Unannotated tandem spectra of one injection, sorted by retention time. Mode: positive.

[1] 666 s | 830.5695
ProductMz           Relative intensity
502.487             0.363
520.387             0.109
526.320             0.492
544.255             0.245
550.321             0.558
568.597             0.129
576.070             0.125
594.129             0.142
605.212             0.324
623.577             0.186
644.476             0.097
645.439             0.938
684.336             0.117
685.483             0.227
732.561             0.306
742.562             0.435
743.521             1.000
762.877             0.113
767.808             0.091
770.306             0.771
784.523             0.349
810.385             0.091

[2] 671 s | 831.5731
ProductMz           Relative intensity
208.112             0.334
283.062             0.095
502.326             0.505
520.238             0.666
521.400             0.105
526.392             0.432
527.437             0.104
544.411             0.265
550.378             0.507
568.418             0.087
605.363             0.250
624.638             0.200
645.357             1.000
646.521             0.556
674.494             0.082
694.658             0.107
733.531             0.170
743.421             0.712
744.464             0.747
771.319             0.472
784.385             0.096
813.611             0.174

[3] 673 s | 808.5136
ProductMz           Relative intensity
184.054             0.550
185.066             0.130
186.080             0.034
313.269             0.038
622.176             0.033
623.369             1.000
710.595             0.040

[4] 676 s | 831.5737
ProductMz           Relative intensity
185.085             0.313
208.005             0.186
283.102             0.119
502.204             0.222
503.561             0.214
520.453             0.781
526.391             0.645
544.365             0.482
549.546             0.132
550.281             1.000
551.555             0.141
568.443             0.334
592.472             0.170
605.173             0.666
623.406             0.236
645.430             0.996
646.524             0.653
733.724             0.144
743.438             0.712
744.440             0.551
771.474             0.590
813.775             0.195

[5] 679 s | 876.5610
ProductMz           Relative intensity
575.473             0.038
576.466             0.043
577.561             0.131
601.530             0.048
602.609             0.104
603.540             0.025
693.473             0.176
789.316             0.032
817.285             1.000
817.869             0.032
858.368             0.044
858.887             0.062
859.778             0.041

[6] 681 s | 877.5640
ProductMz           Relative intensity
575.331             0.093
576.537             0.096
577.545             1.000
578.568             0.079
579.547             0.116
601.702             0.021
602.628             0.153
603.555             0.783
604.491             0.031
605.551             0.038
631.348             0.022
694.383             0.088
817.317             0.060
818.307             0.603
859.579             0.286

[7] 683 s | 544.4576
ProductMz           Relative intensity
184.229             0.075
189.216             0.063
243.230             0.105
259.234             0.075
264.304             1.000
271.254             0.173
305.273             0.029
313.316             0.138
327.044             0.170
336.855             0.058
351.818             0.035
355.210             0.862
407.311             0.066
446.405             0.616
447.455             0.030
462.450             0.164
475.860             0.114
483.507             0.093
487.316             0.058
509.491             0.281
525.321             0.051
526.581             0.096

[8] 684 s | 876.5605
ProductMz           Relative intensity
575.540             0.025
576.600             0.075
577.550             0.113
578.542             0.044
601.402             0.061
602.409             0.063
603.591             0.034
693.492             0.156
789.595             0.041
817.355             1.000
840.799             0.031
858.656             0.102
859.635             0.114

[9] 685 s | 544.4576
ProductMz           Relative intensity
159.000             0.044
199.046             0.085
207.196             0.168
264.190             1.000
271.031             0.433
327.290             0.425
328.357             0.148
347.132             0.094
355.264             0.834
369.364             0.046
371.323             0.116
375.272             0.191
383.283             0.307
397.687             0.102
418.727             0.043
424.909             0.042
446.464             0.509
475.982             0.302
502.682             0.082
509.682             0.125
525.499             0.075
526.378             0.191

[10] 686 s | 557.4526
ProductMz           Relative intensity
165.029             0.022
191.153             0.070
199.164             0.054
205.247             0.097
221.179             0.023
222.236             0.022
227.086             0.028
228.269             0.021
229.271             0.025
283.253             0.403
301.226             0.325
395.354             0.030
427.251             0.039
492.499             0.043
522.559             0.054
539.331             1.000
540.541             0.027

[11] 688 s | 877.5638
ProductMz           Relative intensity
575.508             0.134
576.472             0.034
577.374             0.885
578.491             0.158
579.498             0.125
602.422             0.075
603.413             0.790
604.257             0.064
604.811             0.025
605.410             0.039
693.543             0.048
694.479             0.155
817.387             0.072
818.324             1.000
859.529             0.377
860.531             0.038

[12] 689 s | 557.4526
ProductMz           Relative intensity
137.164             0.068
149.095             0.031
205.201             0.073
227.282             0.039
241.228             0.022
283.183             0.380
301.255             0.221
331.277             0.030
353.369             0.022
429.320             0.021
521.454             0.026
539.465             1.000

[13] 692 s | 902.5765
ProductMz           Relative intensity
287.182             0.024
339.422             0.192
576.909             0.025
600.653             0.130
601.611             0.430
602.498             1.000
603.541             0.454
604.407             0.311
619.873             0.061
620.636             0.026
643.679             0.071
815.728             0.191
842.545             0.026
866.818             0.033
867.594             0.055
884.615             0.678
885.684             0.247

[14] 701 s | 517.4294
ProductMz           Relative intensity
327.190             0.286
328.189             0.443
355.231             0.536
356.233             1.000

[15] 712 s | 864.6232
ProductMz           Relative intensity
345.273             0.056
476.440             0.319
527.405             0.155
559.727             0.059
564.545             0.066
565.498             0.411
577.048             0.129
587.406             0.110
603.455             0.053
608.144             0.120
610.273             0.058
687.928             0.336
757.545             0.052
759.364             0.062
777.590             0.360
779.229             0.105
782.780             0.156
803.413             0.107
804.916             0.300
806.670             1.000
818.746             0.295
846.509             0.146

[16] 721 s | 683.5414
ProductMz           Relative intensity
185.197             0.022
197.138             0.038
199.179             0.029
201.172             0.044
239.287             0.026
265.296             0.036
267.207             0.148
269.246             0.045
283.255             0.064
285.106             0.124
362.314             0.031
364.238             0.758
366.335             0.062
383.356             0.029
409.384             0.030
569.465             0.046
648.377             0.941
648.925             0.021
665.348             0.032
666.430             1.000

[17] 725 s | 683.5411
ProductMz           Relative intensity
185.190             0.027
187.143             0.028
201.120             0.037
203.243             0.021
225.159             0.025
243.220             0.021
265.317             0.053
267.166             0.100
269.335             0.043
283.187             0.057
285.234             0.119
362.356             0.035
364.247             0.735
366.308             0.062
383.352             0.032
569.512             0.025
582.540             0.020
647.721             0.038
648.434             0.890
666.405             1.000

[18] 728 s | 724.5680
ProductMz           Relative intensity
184.212             0.108
411.283             0.058
423.491             0.062
424.282             0.124
425.360             1.000
426.360             0.227
449.380             0.116
450.499             0.157
451.376             0.822
453.380             0.450
479.445             0.139
549.453             0.072
576.540             0.382
577.525             0.584
604.500             0.050
679.281             0.099
688.529             0.116
689.356             0.049
701.176             0.060
705.653             0.081
706.850             0.110
707.483             0.107

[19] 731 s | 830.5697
ProductMz           Relative intensity
645.533             0.022
646.454             0.113
647.475             0.034
769.410             0.084
770.336             1.000
771.346             0.294

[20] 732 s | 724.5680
ProductMz           Relative intensity
424.386             0.188
425.330             0.704
426.356             0.160
449.487             0.188
450.268             0.175
451.284             1.000
453.409             0.305
479.399             0.089
515.318             0.060
549.412             0.174
563.322             0.046
575.193             0.093
576.459             0.375
577.384             0.620
583.466             0.045
602.587             0.038
604.460             0.060
665.683             0.043
679.192             0.085
688.516             0.070
706.442             0.067
707.571             0.104

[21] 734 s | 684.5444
ProductMz           Relative intensity
167.051             0.024
256.984             0.032
266.923             0.084
269.137             0.021
281.030             0.045
311.312             0.022
325.054             0.045
341.025             0.428
355.062             0.359
364.323             0.233
365.350             0.216
367.352             0.040
392.309             0.022
411.231             0.123
415.236             0.026
429.033             1.000
439.315             0.038
523.368             0.030
551.574             0.082
649.500             0.255
667.285             0.342
667.957             0.021

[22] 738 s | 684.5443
ProductMz           Relative intensity
196.217             0.022
205.234             0.022
207.190             0.041
238.225             0.026
263.218             0.023
267.106             0.064
268.176             0.039
281.277             0.054
285.321             0.022
341.023             0.323
348.325             0.024
355.010             0.109
357.957             0.024
364.262             0.243
365.443             0.170
411.133             0.028
428.956             1.000
488.685             0.027
649.512             0.344
661.586             0.030
666.690             0.041
667.484             0.577

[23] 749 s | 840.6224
ProductMz           Relative intensity
583.994             0.050
657.400             0.061
664.583             0.207
685.412             0.177
699.050             0.028
699.556             0.088
720.778             0.039
773.039             0.035
781.417             1.000
782.499             0.047
828.679             0.025

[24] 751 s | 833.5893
ProductMz           Relative intensity
207.964             0.140
277.182             0.108
283.047             0.091
487.658             0.172
493.175             0.118
504.538             0.222
505.432             0.200
522.433             0.590
523.554             0.329
526.440             0.220
527.389             0.104
528.028             0.213
529.117             0.296
546.302             0.158
550.373             0.144
567.345             0.118
626.640             0.306
650.618             0.108
772.468             0.153
773.455             1.000
774.448             0.267
788.673             0.224

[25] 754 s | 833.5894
ProductMz           Relative intensity
207.900             0.144
363.444             0.286
504.093             0.248
505.400             0.207
522.630             0.278
523.484             0.282
526.217             0.336
528.452             0.092
546.484             0.265
550.195             0.926
551.410             1.000
568.204             0.178
626.534             0.071
647.724             0.085
648.689             0.426
650.424             0.212
746.534             0.199
773.467             0.736
774.210             0.339
774.819             0.075
804.285             0.121
815.198             0.448

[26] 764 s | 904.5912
ProductMz           Relative intensity
478.396             0.099
562.546             0.030
575.457             0.036
576.545             0.033
602.101             0.126
602.817             0.041
603.528             0.472
604.429             1.000
605.680             0.084
606.590             0.130
629.454             0.033
630.634             0.046
631.731             0.027
632.677             0.025
648.280             0.074
844.434             0.171
845.355             0.083
886.704             0.311

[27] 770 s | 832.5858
ProductMz           Relative intensity
199.238             0.021
293.157             0.029
504.433             0.072
522.422             0.193
550.281             0.256
570.580             0.039
648.718             0.034
734.348             0.023
771.351             0.119
772.339             1.000
773.454             0.356

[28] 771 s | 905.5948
ProductMz           Relative intensity
286.818             0.029
551.636             0.029
577.232             0.105
590.597             0.065
603.586             0.156
604.457             0.426
605.540             1.000
607.094             0.166
631.615             0.276
845.227             0.082
845.858             0.068
887.745             0.424
888.364             0.027

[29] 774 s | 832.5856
ProductMz           Relative intensity
448.380             0.044
504.414             0.144
522.348             0.199
528.197             0.026
550.475             0.353
552.321             0.043
568.244             0.082
647.439             0.039
648.494             0.221
649.453             0.058
771.291             0.089
772.398             1.000
773.396             0.464

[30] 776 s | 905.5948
ProductMz           Relative intensity
286.909             0.036
519.545             0.040
550.224             0.083
576.404             0.082
603.561             0.646
604.566             0.538
605.474             1.000
606.000             0.071
606.763             0.097
631.485             0.455
804.273             0.035
845.628             0.278
846.409             0.120
859.589             0.076
887.963             0.126

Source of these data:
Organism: Mus musculus
Acquired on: LTQ-FT Thermo Scientific
Material: hepatocyte lipid droplets
Treatment: fed high-fat diet
Genotype: wild type
Method: phospholipid positive mode LC-MS, FT-ICR
Study: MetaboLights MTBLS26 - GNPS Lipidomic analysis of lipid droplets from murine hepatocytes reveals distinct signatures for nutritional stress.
